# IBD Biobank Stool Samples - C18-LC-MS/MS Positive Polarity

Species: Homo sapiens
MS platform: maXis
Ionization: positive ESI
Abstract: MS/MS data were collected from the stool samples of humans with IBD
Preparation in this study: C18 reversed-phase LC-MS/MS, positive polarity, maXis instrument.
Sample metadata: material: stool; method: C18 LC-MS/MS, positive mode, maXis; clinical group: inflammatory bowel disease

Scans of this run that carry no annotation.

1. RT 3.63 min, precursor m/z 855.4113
102.0552 | 379 / 117.0754 | 131 / 120.0662 | 116 / 124.0665 | 206 / 133.0696 | 999 / 144.0588 | 159 / 146.0751 | 284 / 155.0819 | 229 / 166.0710 | 180 / 177.0916 | 319 / 188.0804 | 198 / 232.0982 | 124 / 237.1210 | 120 / 331.1251 | 138

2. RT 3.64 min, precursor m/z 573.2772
102.0551 | 613 / 124.0660 | 518 / 133.0703 | 999 / 144.0588 | 405 / 146.0758 | 434 / 152.0428 | 118 / 160.0245 | 173 / 166.0724 | 121 / 174.0534 | 151 / 177.0914 | 593 / 189.0211 | 115 / 190.0966 | 132 / 196.0592 | 126 / 240.0837 | 131

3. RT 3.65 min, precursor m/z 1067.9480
120.0646 | 102 / 136.0565 | 152 / 215.1109 | 999 / 216.1152 | 147 / 244.1067 | 50 / 328.1790 | 239 / 371.1400 | 93 / 619.2374 | 61 / 699.2900 | 85 / 699.7738 | 79 / 772.8074 | 61 / 773.3263 | 49 / 773.8193 | 48 / 926.3995 | 51

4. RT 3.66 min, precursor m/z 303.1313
138.0706 | 140 / 148.0562 | 144 / 166.0627 | 208 / 171.0915 | 114 / 213.0726 | 130 / 214.0819 | 123 / 215.0892 | 236 / 227.0880 | 124 / 228.0977 | 118 / 229.1023 | 206 / 230.1096 | 202 / 243.1163 | 999 / 244.1208 | 300 / 303.1322 | 251

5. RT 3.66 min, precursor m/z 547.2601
102.0530 | 465 / 124.0642 | 409 / 133.0683 | 999 / 137.0447 | 332 / 144.0580 | 557 / 146.0733 | 339 / 152.0409 | 234 / 160.0216 | 190 / 166.0669 | 287 / 174.0489 | 264 / 177.0894 | 572 / 182.0333 | 226 / 251.0488 | 200 / 393.1547 | 202

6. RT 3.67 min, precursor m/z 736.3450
102.0547 | 202 / 117.0748 | 166 / 124.0648 | 317 / 133.0684 | 990 / 144.0586 | 217 / 146.0753 | 414 / 155.0780 | 169 / 166.0688 | 474 / 168.0835 | 172 / 177.0884 | 999 / 210.0862 | 517 / 221.0842 | 173 / 240.0770 | 159 / 331.1397 | 161

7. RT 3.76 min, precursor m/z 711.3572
120.0801 | 370 / 156.0779 | 434 / 187.1434 | 875 / 207.1193 | 217 / 215.1384 | 729 / 235.1187 | 411 / 253.1301 | 999 / 254.1309 | 257 / 259.0903 | 298 / 344.1805 | 279 / 376.1881 | 232 / 473.2242 | 341 / 567.2493 | 339 / 666.3232 | 343

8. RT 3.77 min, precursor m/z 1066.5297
156.0760 | 298 / 187.1444 | 348 / 215.1387 | 507 / 253.1293 | 656 / 279.1035 | 202 / 344.1825 | 276 / 367.1713 | 400 / 455.2182 | 231 / 473.2219 | 999 / 496.2108 | 345 / 567.2524 | 870 / 568.2556 | 226 / 666.3171 | 423 / 779.4017 | 206

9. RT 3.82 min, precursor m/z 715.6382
105.0662 | 254 / 110.0696 | 297 / 129.1018 | 372 / 157.0830 | 209 / 157.1321 | 192 / 159.0904 | 244 / 187.1454 | 345 / 216.0984 | 999 / 235.1129 | 207 / 284.1626 | 227 / 329.1831 | 538 / 414.1923 | 207 / 481.1962 | 209 / 485.7637 | 227

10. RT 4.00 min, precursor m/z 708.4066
115.0779 | 75 / 133.0854 | 84 / 146.0589 | 87 / 159.1018 | 72 / 166.0898 | 61 / 198.1823 | 108 / 245.1213 | 74 / 285.1444 | 59 / 321.1540 | 86 / 364.1613 | 75 / 438.2087 | 78 / 466.2109 | 223 / 705.3954 | 90 / 708.4070 | 999

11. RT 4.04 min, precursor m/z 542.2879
95.0912 | 60 / 162.1120 | 999 / 162.1357 | 75 / 163.1187 | 145 / 227.1422 | 95 / 243.1117 | 80 / 286.0842 | 61 / 333.0596 | 81 / 339.1797 | 63 / 381.1852 | 148 / 383.9406 | 60 / 402.7189 | 60 / 484.2115 | 86 / 542.2856 | 66

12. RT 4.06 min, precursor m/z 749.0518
120.0802 | 537 / 187.1435 | 490 / 215.1392 | 842 / 229.1214 | 539 / 235.1204 | 534 / 269.1611 | 634 / 344.1797 | 363 / 366.2138 | 999 / 426.1610 | 485 / 473.2238 | 626 / 480.2523 | 363 / 609.2939 | 457 / 680.3384 | 641 / 681.3384 | 492

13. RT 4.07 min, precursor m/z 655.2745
115.0770 | 213 / 146.0919 | 137 / 185.0834 | 141 / 271.0922 | 159 / 297.0298 | 141 / 320.1191 | 141 / 351.0463 | 137 / 358.0906 | 139 / 364.1420 | 139 / 458.1928 | 204 / 519.9341 | 150 / 548.5601 | 139 / 607.4420 | 178 / 655.2748 | 999

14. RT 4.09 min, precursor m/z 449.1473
151.0152 | 147 / 163.0151 | 131 / 175.0150 | 154 / 239.0449 | 117 / 260.9952 | 78 / 293.0996 | 64 / 307.0071 | 68 / 337.0229 | 999 / 337.0851 | 89 / 338.0271 | 94 / 355.0396 | 109 / 393.0856 | 723 / 394.0863 | 168 / 395.0990 | 87

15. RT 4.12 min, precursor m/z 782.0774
120.0802 | 518 / 166.0608 | 372 / 187.1449 | 999 / 201.0849 | 331 / 215.1387 | 678 / 229.1214 | 317 / 235.1184 | 607 / 243.1314 | 355 / 315.1316 | 617 / 344.1838 | 424 / 372.1761 | 307 / 473.2273 | 369 / 579.3354 | 323 / 779.4022 | 733

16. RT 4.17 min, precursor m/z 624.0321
331.9554 | 31 / 393.9722 | 43 / 475.9957 | 39 / 477.9892 | 71 / 540.0070 | 126 / 558.0149 | 50 / 622.0298 | 999 / 624.0330 | 31

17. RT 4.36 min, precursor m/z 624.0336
393.9691 | 39 / 477.9885 | 55 / 540.0067 | 149 / 558.0153 | 47 / 622.0293 | 999 / 624.0352 | 36

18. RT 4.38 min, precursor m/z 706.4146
129.1093 | 210 / 146.0602 | 331 / 147.0667 | 241 / 157.0839 | 191 / 224.2007 | 520 / 228.1009 | 224 / 245.1281 | 193 / 274.1602 | 253 / 275.1415 | 207 / 310.1729 | 553 / 337.1569 | 203 / 397.2398 | 329 / 455.2303 | 446 / 706.4131 | 999

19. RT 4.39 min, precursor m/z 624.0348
393.9690 | 40 / 477.9892 | 57 / 540.0063 | 127 / 558.0161 | 54 / 622.0291 | 999 / 624.0361 | 34

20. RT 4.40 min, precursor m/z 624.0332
393.9700 | 37 / 475.9927 | 54 / 477.9897 | 45 / 540.0055 | 135 / 558.0178 | 58 / 622.0296 | 999 / 624.0308 | 34

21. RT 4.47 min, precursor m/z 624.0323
393.9691 | 40 / 455.9865 | 43 / 477.9906 | 64 / 540.0063 | 144 / 558.0145 | 46 / 622.0292 | 999 / 624.0347 | 31

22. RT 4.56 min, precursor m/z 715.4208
120.0820 | 99 / 173.1272 | 204 / 201.1241 | 164 / 215.1382 | 999 / 216.1417 | 74 / 229.1160 | 126 / 329.2159 | 60 / 374.2414 | 101 / 376.1903 | 83 / 413.2375 | 90 / 429.2329 | 61 / 472.2775 | 76 / 500.2709 | 87 / 711.3866 | 61

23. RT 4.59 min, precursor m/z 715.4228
120.0817 | 191 / 173.1278 | 296 / 215.1373 | 999 / 216.1424 | 177 / 229.1166 | 274 / 300.1557 | 169 / 345.8221 | 154 / 387.1859 | 158 / 415.1804 | 185 / 429.2318 | 162 / 430.2350 | 193 / 437.1951 | 205 / 482.2558 | 266 / 500.2649 | 299

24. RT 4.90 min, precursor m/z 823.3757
409.1729 | 107 / 437.1931 | 999 / 438.1968 | 296 / 439.1988 | 47

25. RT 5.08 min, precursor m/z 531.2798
107.0859 | 44 / 111.0445 | 39 / 118.0877 | 128 / 119.0869 | 999 / 120.0901 | 170 / 133.0663 | 168 / 134.0695 | 31 / 135.0827 | 103 / 157.1026 | 31 / 263.1309 | 154 / 279.1025 | 53

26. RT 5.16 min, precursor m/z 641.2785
119.0841 | 480 / 153.0280 | 193 / 166.0366 | 999 / 175.0416 | 246 / 227.0841 | 154 / 233.0715 | 829 / 242.0787 | 162 / 300.1081 | 751 / 301.1058 | 159 / 337.0857 | 138 / 367.1484 | 164 / 437.1867 | 253 / 453.1539 | 131 / 471.1602 | 156

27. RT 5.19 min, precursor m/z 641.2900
119.0881 | 228 / 124.9936 | 167 / 166.0392 | 867 / 175.0427 | 491 / 178.0569 | 174 / 203.0229 | 167 / 220.0704 | 169 / 233.0774 | 797 / 236.0889 | 184 / 242.0811 | 158 / 300.1140 | 999 / 367.1535 | 283 / 367.6563 | 159 / 437.1993 | 341

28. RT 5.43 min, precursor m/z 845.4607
119.0866 | 999 / 120.0893 | 119 / 135.0811 | 374 / 136.0842 | 90 / 166.0391 | 162 / 233.0766 | 394 / 281.1436 | 241 / 295.1227 | 84 / 300.1128 | 168 / 367.1512 | 146 / 415.2169 | 707 / 416.2201 | 229 / 437.1982 | 356 / 438.2086 | 67

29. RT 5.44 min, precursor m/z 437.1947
122.0149 | 16 / 135.0811 | 22 / 144.0260 | 21 / 145.0248 | 15 / 153.0325 | 16 / 166.0384 | 111 / 175.0417 | 33 / 185.0116 | 23 / 203.0226 | 17 / 233.0767 | 17 / 259.0952 | 38 / 303.1206 | 162 / 304.1267 | 23 / 437.1934 | 999

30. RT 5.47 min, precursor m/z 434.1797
107.0840 | 498 / 119.0844 | 839 / 120.0882 | 211 / 135.0786 | 602 / 136.0843 | 122 / 144.0245 | 177 / 147.0299 | 163 / 166.0374 | 999 / 175.0394 | 162 / 185.0101 | 189 / 203.0199 | 221 / 223.0502 | 142 / 233.0728 | 294 / 303.1171 | 351

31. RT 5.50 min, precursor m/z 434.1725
107.0839 | 307 / 119.0824 | 593 / 123.0164 | 112 / 135.0763 | 490 / 140.9779 | 118 / 144.0208 | 200 / 153.0275 | 137 / 166.0334 | 999 / 167.0390 | 86 / 185.0056 | 90 / 223.0495 | 95 / 233.0701 | 194 / 259.0888 | 141 / 303.1113 | 348

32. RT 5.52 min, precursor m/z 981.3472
133.0851 | 102 / 177.1102 | 99 / 319.0869 | 80 / 339.0907 | 75 / 433.0240 | 75 / 433.0743 | 241 / 437.1875 | 126 / 438.1973 | 75 / 451.0873 | 84 / 453.1581 | 167 / 471.1678 | 237 / 473.1642 | 82 / 567.1448 | 999 / 568.1492 | 272

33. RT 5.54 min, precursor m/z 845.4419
119.0850 | 999 / 120.0881 | 204 / 129.0536 | 89 / 135.0792 | 503 / 147.0629 | 140 / 166.0390 | 190 / 233.0722 | 610 / 281.1365 | 311 / 300.1084 | 422 / 367.1449 | 270 / 415.2084 | 865 / 416.2103 | 151 / 434.1870 | 92 / 437.1893 | 450

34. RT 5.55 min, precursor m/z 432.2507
107.0886 | 245 / 119.0892 | 630 / 120.0293 | 86 / 135.0841 | 581 / 138.0298 | 108 / 144.0299 | 222 / 153.0357 | 100 / 155.0072 | 98 / 166.0439 | 999 / 169.0545 | 74 / 175.0499 | 351 / 185.0159 | 130 / 203.0280 | 79 / 233.0829 | 178

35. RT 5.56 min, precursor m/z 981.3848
113.0636 | 91 / 124.0841 | 79 / 133.0888 | 133 / 146.0992 | 79 / 155.1026 | 68 / 339.1038 | 90 / 433.0910 | 270 / 437.2081 | 102 / 453.1699 | 92 / 471.1816 | 165 / 491.1916 | 75 / 567.1683 | 999 / 568.1689 | 222 / 585.1773 | 90

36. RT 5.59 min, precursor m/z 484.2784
98.9862 | 99 / 106.0532 | 63 / 155.0143 | 211 / 166.0439 | 84 / 173.0262 | 145 / 175.0486 | 96 / 184.0752 | 65 / 225.2265 | 104 / 233.0775 | 60 / 299.2660 | 999 / 300.2670 | 255 / 301.2755 | 62 / 312.2596 | 68 / 445.2242 | 66

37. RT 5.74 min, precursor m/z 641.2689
98.0555 | 156 / 119.0809 | 143 / 135.0768 | 145 / 144.0205 | 265 / 153.0237 | 128 / 166.0337 | 999 / 175.0392 | 278 / 203.0190 | 126 / 211.0528 | 166 / 233.0695 | 685 / 242.0778 | 167 / 300.1061 | 295 / 337.2618 | 123 / 437.1753 | 117

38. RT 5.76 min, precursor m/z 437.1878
107.0839 | 47 / 111.0207 | 45 / 119.0835 | 40 / 133.0637 | 45 / 137.0189 | 32 / 144.0238 | 38 / 166.0359 | 61 / 175.0419 | 40 / 183.9225 | 31 / 299.2520 | 36 / 303.1160 | 218 / 304.1201 | 71 / 435.2389 | 32 / 437.1873 | 999

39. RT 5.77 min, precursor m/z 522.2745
98.9825 | 100 / 106.0462 | 52 / 124.9995 | 59 / 155.0074 | 172 / 173.0190 | 225 / 184.0708 | 999 / 185.0726 | 60 / 245.2243 | 67 / 263.2333 | 121 / 264.2362 | 49 / 337.2689 | 901 / 338.2723 | 300 / 339.2777 | 60 / 350.2633 | 143

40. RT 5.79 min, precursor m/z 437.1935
110.9771 | 38 / 144.0257 | 128 / 150.0490 | 37 / 155.0139 | 64 / 166.0376 | 92 / 185.0103 | 48 / 210.9664 | 40 / 259.0909 | 54 / 299.2555 | 52 / 303.1201 | 228 / 305.1244 | 42 / 385.8105 | 40 / 393.2330 | 38 / 437.1927 | 999

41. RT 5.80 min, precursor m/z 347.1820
109.9930 | 116 / 130.0452 | 110 / 158.9303 | 140 / 166.0757 | 108 / 180.0661 | 112 / 192.8680 | 112 / 213.0706 | 108 / 225.0705 | 112 / 279.0336 | 105 / 287.1405 | 119 / 291.1149 | 311 / 303.2038 | 117 / 316.2766 | 107 / 347.1823 | 999

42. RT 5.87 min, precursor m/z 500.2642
195.0003 | 62 / 280.2635 | 49 / 313.2671 | 999 / 314.2701 | 222 / 315.2730 | 52 / 337.2626 | 136 / 366.0752 | 53 / 439.2142 | 84 / 440.2068 | 48 / 456.1793 | 83 / 457.2234 | 532 / 458.2237 | 159 / 473.1863 | 56 / 500.2666 | 84

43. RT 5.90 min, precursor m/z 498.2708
109.0994 | 32 / 137.1289 | 31 / 173.0199 | 37 / 194.9966 | 41 / 257.2412 | 47 / 275.2506 | 35 / 313.2676 | 999 / 314.2703 | 158 / 315.2733 | 31 / 326.2616 | 48 / 337.2663 | 43 / 338.2739 | 32 / 457.2251 | 107 / 458.2283 | 32

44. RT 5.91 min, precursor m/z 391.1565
133.0589 | 106 / 135.0824 | 124 / 165.0927 | 111 / 179.9719 | 133 / 196.9844 | 140 / 228.9806 | 104 / 261.1740 | 141 / 266.1121 | 114 / 301.0074 | 104 / 311.1666 | 225 / 331.1947 | 106 / 349.1014 | 164 / 374.2518 | 122 / 391.1575 | 999

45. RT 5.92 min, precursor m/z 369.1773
105.0705 | 144 / 116.9811 | 134 / 128.0579 | 146 / 129.0675 | 166 / 135.0766 | 163 / 147.0766 | 149 / 147.1152 | 349 / 175.0127 | 697 / 176.0171 | 171 / 227.0437 | 436 / 257.0529 | 298 / 258.0607 | 112 / 313.1165 | 999 / 314.1241 | 143

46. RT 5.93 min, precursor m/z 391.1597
111.1183 | 119 / 116.0692 | 113 / 135.0763 | 182 / 140.1078 | 113 / 149.0207 | 155 / 196.9871 | 140 / 293.1030 | 115 / 311.1735 | 148 / 325.1404 | 146 / 331.1849 | 116 / 359.2609 | 121 / 368.1505 | 112 / 375.2671 | 119 / 391.1577 | 999

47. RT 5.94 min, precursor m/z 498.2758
95.0834 | 70 / 123.1150 | 71 / 155.0035 | 54 / 257.2426 | 108 / 288.1251 | 54 / 313.2695 | 999 / 314.2741 | 156 / 326.2670 | 106 / 336.1753 | 71 / 337.2745 | 81 / 437.1830 | 91 / 438.1865 | 90 / 457.2215 | 175 / 458.2354 | 81

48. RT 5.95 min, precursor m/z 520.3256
104.1039 | 178 / 124.9961 | 61 / 184.0686 | 999 / 185.0713 | 51 / 337.2649 | 42 / 502.3148 | 47 / 520.3242 | 132

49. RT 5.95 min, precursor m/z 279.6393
104.1044 | 260 / 112.9877 | 380 / 118.9158 | 435 / 124.9957 | 202 / 135.9222 | 152 / 136.9257 | 855 / 139.0258 | 227 / 154.9355 | 169 / 162.9422 | 525 / 180.9528 | 284 / 184.0674 | 999 / 198.9624 | 198 / 210.9632 | 230 / 216.9704 | 205

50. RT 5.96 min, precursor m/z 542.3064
104.1041 | 419 / 109.0964 | 54 / 119.0803 | 49 / 146.9775 | 231 / 184.0675 | 197 / 337.1946 | 56 / 337.2622 | 168 / 338.2646 | 67 / 439.2098 | 73 / 457.2204 | 56 / 473.1888 | 49 / 483.2344 | 999 / 484.2367 | 388 / 542.3051 | 172

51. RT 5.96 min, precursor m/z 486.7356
76.0828 | 403 / 104.1046 | 624 / 119.0805 | 834 / 149.0360 | 392 / 155.0000 | 403 / 158.0361 | 469 / 184.0663 | 552 / 275.1400 | 420 / 280.1435 | 668 / 281.1249 | 420 / 299.2511 | 662 / 319.1851 | 889 / 337.1952 | 999 / 473.1824 | 899

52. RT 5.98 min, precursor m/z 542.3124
104.1049 | 317 / 146.9802 | 274 / 184.0696 | 202 / 192.9488 | 76 / 207.9959 | 96 / 289.1515 | 77 / 321.2508 | 81 / 337.2654 | 199 / 338.2626 | 102 / 439.2035 | 88 / 473.1871 | 96 / 483.2393 | 999 / 484.2423 | 311 / 542.3130 | 143

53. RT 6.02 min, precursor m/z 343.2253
123.0467 | 69 / 133.0633 | 65 / 155.0672 | 75 / 172.9779 | 64 / 183.0417 | 68 / 187.1170 | 65 / 190.0570 | 68 / 196.1420 | 64 / 207.0752 | 72 / 211.0675 | 107 / 217.9350 | 64 / 301.1720 | 69 / 322.3684 | 75 / 343.2234 | 999

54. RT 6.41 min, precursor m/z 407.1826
97.9915 | 102 / 134.9623 | 107 / 141.0238 | 107 / 166.0886 | 109 / 174.9207 | 115 / 192.9576 | 99 / 209.1170 | 101 / 217.1377 | 101 / 265.1682 | 109 / 285.9024 | 136 / 293.1506 | 115 / 337.1348 | 101 / 343.1566 | 120 / 407.1797 | 999

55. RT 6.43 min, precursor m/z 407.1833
132.1025 | 174 / 145.0199 | 111 / 165.0118 | 128 / 175.0135 | 186 / 184.0032 | 115 / 200.0562 | 145 / 270.1470 | 115 / 273.1101 | 170 / 293.0370 | 124 / 337.2126 | 116 / 342.2454 | 131 / 359.2386 | 119 / 404.9795 | 128 / 407.1825 | 999

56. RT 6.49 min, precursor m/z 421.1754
98.9778 | 109 / 116.9975 | 97 / 128.9842 | 99 / 173.0115 | 114 / 195.0606 | 100 / 295.1897 | 134 / 309.1873 | 100 / 319.1999 | 102 / 335.1754 | 120 / 346.1434 | 117 / 350.1007 | 106 / 366.7523 | 106 / 419.1727 | 177 / 421.1746 | 999

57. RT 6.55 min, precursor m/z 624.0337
393.9718 | 32 / 413.9737 | 31 / 475.9915 | 35 / 477.9886 | 57 / 540.0044 | 159 / 558.0145 | 73 / 622.0292 | 999

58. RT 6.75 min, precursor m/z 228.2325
71.0609 | 91 / 98.9580 | 114 / 99.0351 | 108 / 100.1321 | 106 / 102.0928 | 106 / 116.1063 | 134 / 145.0749 | 91 / 151.0392 | 95 / 151.0710 | 114 / 155.0821 | 122 / 167.0531 | 98 / 169.0347 | 103 / 185.1293 | 150 / 228.2312 | 999

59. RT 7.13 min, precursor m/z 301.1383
119.0908 | 124 / 121.0074 | 132 / 133.0972 | 146 / 157.0974 | 117 / 160.9872 | 114 / 180.1010 | 130 / 217.0512 | 157 / 235.0600 | 233 / 239.1331 | 176 / 245.0727 | 200 / 257.1396 | 160 / 271.0830 | 116 / 275.1504 | 141 / 301.1373 | 999

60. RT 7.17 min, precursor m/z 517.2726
156.0104 | 311 / 233.1852 | 999 / 234.1840 | 162 / 239.1225 | 171 / 257.1374 | 174 / 271.0951 | 184 / 274.8663 | 91 / 275.1488 | 241 / 279.0510 | 253 / 285.0162 | 112 / 297.0552 | 132 / 301.1316 | 149 / 337.1967 | 96 / 418.0715 | 93

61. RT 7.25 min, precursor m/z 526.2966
95.0842 | 59 / 112.0440 | 59 / 155.0049 | 124 / 173.0153 | 183 / 184.0684 | 327 / 185.0882 | 63 / 227.1915 | 140 / 250.1647 | 92 / 301.1346 | 156 / 339.2695 | 60 / 341.2941 | 999 / 342.2969 | 284 / 421.2572 | 76 / 469.1046 | 77

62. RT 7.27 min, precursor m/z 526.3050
99.0435 | 77 / 125.0011 | 84 / 155.0089 | 158 / 173.0185 | 227 / 184.0710 | 802 / 227.1948 | 84 / 267.2587 | 76 / 268.2681 | 72 / 301.1365 | 67 / 341.2997 | 999 / 341.3506 | 67 / 342.3005 | 257 / 354.2945 | 175 / 355.3022 | 75

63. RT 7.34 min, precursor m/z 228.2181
98.9872 | 61 / 102.0830 | 121 / 132.0575 | 63 / 148.9627 | 62 / 156.0802 | 101 / 157.0886 | 62 / 158.0967 | 67 / 166.9653 | 112 / 171.1016 | 69 / 172.0766 | 68 / 178.9999 | 63 / 196.9622 | 76 / 206.9619 | 68 / 228.2169 | 999

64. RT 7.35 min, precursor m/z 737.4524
186.0787 | 52 / 219.1687 | 34 / 258.9602 | 40 / 271.0876 | 35 / 280.0127 | 32 / 295.1737 | 34 / 301.1225 | 44 / 353.2092 | 40 / 355.0983 | 35 / 443.1233 | 34 / 504.8503 | 32 / 594.2621 | 32 / 731.6484 | 35 / 737.4521 | 999

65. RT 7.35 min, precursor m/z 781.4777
102.0603 | 116 / 199.1150 | 136 / 268.9874 | 118 / 301.1212 | 212 / 325.9767 | 135 / 337.0619 | 116 / 432.0769 | 125 / 433.0981 | 120 / 448.1391 | 125 / 461.2926 | 135 / 509.0573 | 112 / 580.5037 | 108 / 778.3904 | 139 / 781.4756 | 999

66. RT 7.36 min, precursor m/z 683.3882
184.0372 | 81 / 193.0655 | 90 / 233.1400 | 82 / 274.9204 | 83 / 288.1334 | 86 / 296.3018 | 86 / 301.1193 | 86 / 358.2103 | 83 / 403.1745 | 126 / 405.1440 | 220 / 473.9886 | 80 / 548.0543 | 82 / 621.9723 | 106 / 683.3910 | 999

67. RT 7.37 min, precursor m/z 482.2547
109.0857 | 81 / 154.9881 | 91 / 157.0263 | 45 / 170.9488 | 48 / 285.2377 | 61 / 301.0938 | 53 / 310.2609 | 260 / 316.8289 | 45 / 341.2553 | 999 / 342.2601 | 193 / 343.2634 | 67 / 350.3554 | 47 / 435.1178 | 42 / 465.1475 | 42

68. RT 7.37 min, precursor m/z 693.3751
141.0814 | 19 / 178.0959 | 29 / 301.1005 | 47 / 320.9747 | 20 / 408.9388 | 19 / 418.0855 | 19 / 419.1196 | 31 / 445.4483 | 19 / 475.7355 | 18 / 541.1368 | 19 / 653.8254 | 18 / 655.2696 | 21 / 679.0026 | 18 / 693.3740 | 999

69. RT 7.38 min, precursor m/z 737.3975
120.9457 | 47 / 135.0630 | 42 / 170.0301 | 42 / 178.0880 | 57 / 219.1231 | 42 / 285.1358 | 42 / 294.1165 | 50 / 327.7799 | 39 / 360.9709 | 40 / 433.0494 | 42 / 461.1138 | 41 / 485.6671 | 40 / 731.2947 | 44 / 737.3940 | 999

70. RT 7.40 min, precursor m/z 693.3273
135.0599 | 31 / 148.9926 | 32 / 177.0693 | 30 / 205.0415 | 38 / 211.1122 | 32 / 279.0998 | 36 / 301.0763 | 174 / 305.0215 | 27 / 313.1351 | 33 / 419.0945 | 120 / 420.0830 | 27 / 493.1524 | 30 / 553.1031 | 35 / 693.3275 | 999

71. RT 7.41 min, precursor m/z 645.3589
117.0678 | 199 / 133.0578 | 999 / 134.0613 | 129 / 177.0754 | 563 / 178.0779 | 137 / 265.1110 | 143 / 301.0693 | 129 / 345.8333 | 134 / 348.1139 | 132 / 351.0842 | 165 / 365.0626 | 132 / 419.0864 | 134 / 459.1831 | 500 / 460.1864 | 149

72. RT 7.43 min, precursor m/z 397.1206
105.0495 | 181 / 107.0637 | 628 / 108.0684 | 87 / 119.0616 | 317 / 120.0660 | 92 / 133.0381 | 473 / 133.0737 | 146 / 135.0527 | 999 / 145.0704 | 113 / 157.0698 | 97 / 171.0836 | 113 / 199.0726 | 135 / 207.0592 | 320 / 263.0748 | 79

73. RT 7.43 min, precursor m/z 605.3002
134.0659 | 10 / 183.0827 | 9 / 210.9843 | 9 / 301.0769 | 26 / 302.0801 | 12 / 311.0980 | 10 / 326.1403 | 9 / 327.1622 | 78 / 328.1667 | 28 / 329.1370 | 14 / 336.7709 | 9 / 470.8215 | 10 / 480.9674 | 9 / 605.2994 | 999

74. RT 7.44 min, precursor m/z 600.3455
133.0587 | 999 / 177.0747 | 446 / 178.0790 | 156 / 221.0944 | 459 / 265.1144 | 143 / 301.0830 | 198 / 302.0801 | 127 / 303.0854 | 121 / 314.1026 | 159 / 319.1010 | 380 / 319.1581 | 552 / 321.1686 | 121 / 415.1717 | 429 / 416.1704 | 180

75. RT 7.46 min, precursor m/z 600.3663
133.0631 | 999 / 134.0659 | 244 / 175.0675 | 159 / 177.0823 | 519 / 221.1042 | 242 / 301.0872 | 580 / 302.0916 | 140 / 313.1057 | 159 / 319.1137 | 128 / 319.1742 | 249 / 325.1575 | 143 / 415.1829 | 603 / 416.1831 | 221 / 443.8701 | 148

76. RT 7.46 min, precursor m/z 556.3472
133.0637 | 999 / 134.0645 | 183 / 177.0832 | 697 / 221.1038 | 272 / 239.1064 | 168 / 265.1220 | 185 / 277.0945 | 138 / 283.1264 | 133 / 301.0928 | 295 / 327.1508 | 257 / 371.1639 | 879 / 372.1629 | 290 / 431.1453 | 157 / 473.1093 | 150

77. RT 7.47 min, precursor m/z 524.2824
104.0901 | 140 / 124.9789 | 89 / 184.0422 | 999 / 185.0454 | 49 / 258.0645 | 39 / 301.0924 | 49 / 341.2462 | 94 / 342.2513 | 39 / 447.2094 | 35 / 506.2760 | 94 / 524.2821 | 222

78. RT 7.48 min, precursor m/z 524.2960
98.9698 | 30 / 104.0922 | 165 / 124.9820 | 104 / 184.0475 | 999 / 185.0502 | 57 / 301.0979 | 41 / 341.2561 | 114 / 506.2880 | 60 / 507.2939 | 68 / 524.2943 | 216

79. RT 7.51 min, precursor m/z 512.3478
97.9825 | 114 / 128.0300 | 124 / 133.0692 | 830 / 134.0724 | 205 / 135.0878 | 121 / 142.9236 | 142 / 177.0883 | 716 / 221.1094 | 122 / 239.1161 | 260 / 260.9413 | 129 / 283.1322 | 203 / 301.1014 | 269 / 327.1581 | 999 / 340.1859 | 129

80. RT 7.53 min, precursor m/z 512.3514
133.0700 | 999 / 175.0828 | 111 / 177.0912 | 406 / 185.0764 | 112 / 192.0498 | 109 / 229.0617 | 106 / 239.1207 | 142 / 283.1381 | 209 / 319.1209 | 106 / 327.1592 | 381 / 329.9559 | 115 / 350.1238 | 119 / 353.1676 | 106 / 497.1142 | 144

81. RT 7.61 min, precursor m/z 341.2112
134.1795 | 58 / 141.0481 | 60 / 185.1127 | 60 / 193.0245 | 65 / 223.9886 | 64 / 228.9991 | 59 / 249.1241 | 62 / 265.1088 | 72 / 273.1036 | 56 / 301.0934 | 81 / 303.1374 | 59 / 321.1537 | 102 / 339.1643 | 141 / 341.2105 | 999

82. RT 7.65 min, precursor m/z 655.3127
335.1003 | 67 / 336.1031 | 39 / 337.1077 | 929 / 338.1110 | 178 / 339.1094 | 52 / 353.1159 | 55 / 355.1144 | 999 / 356.1174 | 217 / 357.1186 | 39 / 373.1203 | 50 / 655.3145 | 64

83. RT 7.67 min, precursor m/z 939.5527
339.1483 | 185 / 340.1508 | 36 / 357.1552 | 321 / 358.1582 | 66 / 375.1619 | 112 / 639.3510 | 999 / 640.3538 | 384 / 641.3547 | 83

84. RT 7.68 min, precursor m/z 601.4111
135.0883 | 114 / 139.0822 | 135 / 149.1009 | 145 / 153.0947 | 130 / 163.1134 | 114 / 167.1076 | 102 / 177.1264 | 100 / 181.1199 | 108 / 247.1898 | 559 / 248.1927 | 84 / 265.1969 | 729 / 266.1990 | 136 / 283.2033 | 999 / 284.2058 | 159

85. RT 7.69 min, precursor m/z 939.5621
339.1530 | 212 / 340.1558 | 41 / 357.1595 | 333 / 358.1627 | 66 / 375.1668 | 113 / 376.1688 | 33 / 639.3574 | 999 / 640.3610 | 330 / 641.3622 | 74

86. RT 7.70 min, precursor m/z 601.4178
135.0899 | 120 / 139.0835 | 133 / 149.1020 | 200 / 153.0963 | 171 / 163.1149 | 179 / 167.1093 | 162 / 177.1279 | 130 / 181.1222 | 118 / 247.1925 | 562 / 248.1947 | 132 / 265.1994 | 948 / 266.2021 | 196 / 283.2065 | 999 / 284.2090 | 201

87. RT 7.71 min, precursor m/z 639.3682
321.1510 | 375 / 322.1535 | 75 / 337.2061 | 34 / 339.1582 | 999 / 340.1606 | 243 / 341.1592 | 42 / 343.1574 | 45 / 357.1646 | 988 / 358.1667 | 241 / 359.1677 | 69 / 375.1729 | 335 / 376.1750 | 88 / 377.1698 | 49 / 639.3676 | 207

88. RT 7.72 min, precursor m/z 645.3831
173.1055 | 32 / 193.0545 | 31 / 323.1942 | 37 / 343.1576 | 121 / 345.1342 | 42 / 345.1734 | 999 / 346.1768 | 186 / 347.1812 | 56 / 361.1571 | 41 / 362.9564 | 31 / 381.1505 | 33 / 628.3337 | 36 / 643.3448 | 32

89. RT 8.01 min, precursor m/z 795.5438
133.0846 | 31 / 139.0339 | 34 / 185.1321 | 29 / 339.2186 | 30 / 378.8188 | 34 / 399.4822 | 30 / 444.1208 | 32 / 457.3168 | 30 / 534.2271 | 36 / 538.5131 | 34 / 585.2591 | 32 / 594.7128 | 33 / 663.2572 | 31 / 795.5418 | 999

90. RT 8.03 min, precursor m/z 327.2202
94.0774 | 94 / 133.0968 | 91 / 150.0497 | 90 / 158.1625 | 91 / 186.2182 | 126 / 207.2011 | 103 / 215.1123 | 88 / 231.8452 | 101 / 247.2348 | 103 / 287.1056 | 87 / 304.2659 | 85 / 307.2098 | 107 / 325.1650 | 108 / 327.2209 | 999

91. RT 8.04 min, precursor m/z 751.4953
133.0810 | 52 / 158.9559 | 48 / 329.2302 | 27 / 333.1733 | 29 / 343.1006 | 31 / 384.9179 | 27 / 425.1420 | 27 / 437.8094 | 30 / 450.2324 | 30 / 452.1789 | 27 / 569.4999 | 29 / 595.1708 | 27 / 743.5411 | 30 / 751.4940 | 999
